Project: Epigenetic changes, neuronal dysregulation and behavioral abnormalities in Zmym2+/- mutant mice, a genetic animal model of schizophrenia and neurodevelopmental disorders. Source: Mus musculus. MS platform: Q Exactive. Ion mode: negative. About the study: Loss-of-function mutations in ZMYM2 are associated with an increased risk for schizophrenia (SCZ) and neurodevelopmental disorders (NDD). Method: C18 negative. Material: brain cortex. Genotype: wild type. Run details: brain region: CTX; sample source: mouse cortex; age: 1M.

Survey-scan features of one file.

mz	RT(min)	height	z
117.929	11.17	8.5e5	-
315.196	11.17	3.7e5	1
140.986	11.17	3.5e5	-
426.876	11.18	1.3e6	1
122.976	11.18	9.4e5	-
478.872	11.18	7.9e5	1
466.846	11.18	3.9e5	-
280.930	11.18	3.5e5	-
282.927	11.18	3.4e5	-
428.873	11.19	2.6e6	1
318.904	11.19	1.8e6	1
316.907	11.19	1.3e6	1
472.881	11.19	1.1e6	1
464.849	11.19	3.9e5	-
474.878	11.19	2.2e6	1
432.867	11.19	9.5e5	1
491.868	11.19	5.1e5	1
118.918	11.19	1.7e6	-
89.024	11.19	1.1e6	-
117.929	11.19	8.5e5	-
121.999	11.19	5.8e5	1
88.988	11.19	3.8e5	-
112.986	11.23	1.1e6	-
271.227	11.23	5.4e5	1
291.160	11.25	1.4e6	1
371.243	11.25	5.2e5	1
140.986	11.27	3.6e5	-
117.929	11.27	8.8e5	-
122.976	11.27	8.8e5	-
277.144	11.29	6.5e5	1
122.976	11.30	7.4e5	-
140.986	11.30	3.2e5	-
117.929	11.30	8.2e5	-
557.319	11.32	2.6e6	1
608.316	11.32	1.5e6	1
530.301	11.32	1.0e6	1
480.308	11.32	9.9e5	1
554.345	11.32	9.7e5	1
592.291	11.32	9.2e5	1
584.319	11.32	4.3e5	1
